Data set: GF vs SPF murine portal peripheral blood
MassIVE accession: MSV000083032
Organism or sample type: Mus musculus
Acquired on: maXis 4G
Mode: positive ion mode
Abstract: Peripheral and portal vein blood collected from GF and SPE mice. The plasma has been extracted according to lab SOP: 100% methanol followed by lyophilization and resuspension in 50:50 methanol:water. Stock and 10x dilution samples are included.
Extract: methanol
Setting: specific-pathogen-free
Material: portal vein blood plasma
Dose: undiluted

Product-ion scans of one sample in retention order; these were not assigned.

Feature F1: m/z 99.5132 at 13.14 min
intense: 88.0052 89.0028 97.0106 98.0084
moderate: 79.0011 79.9975 83.9988

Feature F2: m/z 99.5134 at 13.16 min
intense: 88.0057 89.0044 97.0106 98.0083
moderate: 79.0007 83.9974
faint: 93.0039 97.9069

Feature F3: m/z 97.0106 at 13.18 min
intense: 88.0059 97.0099
moderate: 79.0001

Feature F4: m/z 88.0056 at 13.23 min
intense: 79.0029 84.0039 85.0070 88.0067

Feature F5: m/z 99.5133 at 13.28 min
intense: 88.0055 89.0030 97.0105 98.0080
moderate: 78.9999 79.9974

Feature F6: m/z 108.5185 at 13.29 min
intense: 87.0087 88.0074 97.0114 98.0147 106.0158
moderate: 78.0010 78.9997 83.9992 85.0101 96.0120 97.9841 98.0758 100.0108 107.0171

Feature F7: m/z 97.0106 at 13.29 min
intense: 88.0051 97.0103
moderate: 78.9989 83.9991
faint: 88.9443

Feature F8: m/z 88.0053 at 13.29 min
intense: 80.9403 85.0083 88.0056

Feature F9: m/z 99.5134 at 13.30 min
intense: 88.0053 97.0105 98.0079
moderate: 79.0001 89.0030

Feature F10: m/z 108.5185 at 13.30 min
intense: 74.9988 87.0052 88.0055 97.0075 98.0151 99.9498 106.0187 107.0169
moderate: 75.9987 76.9974 85.0117 85.9486 86.0069 89.9526 90.9507 93.9557 95.0115 96.0106

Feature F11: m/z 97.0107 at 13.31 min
intense: 88.0041 97.0103
moderate: 89.0017
faint: 79.0007 85.0107 92.9996

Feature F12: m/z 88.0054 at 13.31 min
intense: 74.9982 83.9998 88.0089

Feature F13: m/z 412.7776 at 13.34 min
intense: 319.1954 337.2045
moderate: 86.0978 118.9247 125.0002 163.0163 166.0633 320.1971 338.2103 339.2160 355.2150 359.2415 367.1892 412.7756
faint: 162.9480 360.2545

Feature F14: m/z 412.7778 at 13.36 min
intense: 319.1951 337.2051 338.2097
moderate: 86.0976 124.9992 163.0167 320.1964 339.2225 341.2340 355.2187 359.2437 412.7749

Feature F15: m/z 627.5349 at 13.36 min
intense: 627.5306
moderate: 91.0504 94.0760 134.1040 136.9299 162.0311 176.9848 227.1775 265.9619 322.7229 341.3055 342.3054 450.7327 470.3330 503.6820 541.2827 569.1449 569.3454

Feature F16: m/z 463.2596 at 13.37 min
intense: 118.9231 136.9319 137.1344 154.9428 172.9521 210.9664 219.1041 249.1088 280.9732 306.2552 316.9932 334.9994 337.2078 341.3069 344.8261 399.7639 403.1145 463.2617

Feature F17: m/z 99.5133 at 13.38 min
intense: 87.0053 88.0053 96.0115 97.0102 98.0069
moderate: 78.0016 82.9969 89.0051 90.0128
faint: 76.9977 78.9999

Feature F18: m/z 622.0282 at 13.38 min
intense: 622.0280
moderate: 212.9152 540.0097
faint: 164.9602 225.9312 229.9262 245.9371 267.9408 274.9332 289.9467 309.9497 334.9295 349.9630 353.9554 455.9956 477.9959 548.6800 558.0049

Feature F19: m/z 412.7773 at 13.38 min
intense: 319.1945 337.2057 338.2094
moderate: 86.0975 163.0176 339.2182 341.2366 355.2166 359.2429 412.7767
faint: 125.0025 320.1977

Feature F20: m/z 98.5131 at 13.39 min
intense: 78.0005 87.0056 88.0060 96.0102 97.0104
moderate: 79.0000 82.9974 86.0059
faint: 77.0034 90.9517

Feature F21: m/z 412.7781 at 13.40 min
intense: 319.1965 337.2041 338.2076
moderate: 86.0981 163.0166 181.0265 339.2200 341.2345 355.2180 359.2454 412.7806
faint: 95.0874 124.9990

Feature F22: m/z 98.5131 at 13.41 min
intense: 87.0052 96.0104 97.0105
moderate: 78.0008 79.0009 82.9964 86.0059 88.0058
faint: 88.0251

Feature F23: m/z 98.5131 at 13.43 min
intense: 87.0053 88.0060 96.0102 97.0110
moderate: 78.0000
faint: 90.9529 95.0134

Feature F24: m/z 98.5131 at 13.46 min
intense: 87.0054 96.0103
moderate: 77.9998 88.0051 97.0105
faint: 82.9970

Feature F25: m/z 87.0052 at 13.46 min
intense: 87.0055
faint: 84.5018

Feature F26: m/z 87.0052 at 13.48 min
intense: 77.0023 87.0045
moderate: 78.0002 82.0043 84.0169

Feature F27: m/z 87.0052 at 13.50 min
intense: 78.9982 82.9990 84.0153 85.0085 87.0047
moderate: 77.0003 77.9977 81.9985

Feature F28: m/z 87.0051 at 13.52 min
intense: 87.0055
moderate: 77.9997
faint: 75.0114 79.9471 82.0001 85.0071

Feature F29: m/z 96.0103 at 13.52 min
intense: 87.0064 96.0103
moderate: 77.0022 82.0008 90.0084

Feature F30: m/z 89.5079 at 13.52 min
intense: 87.0052
moderate: 77.9997
faint: 82.9974
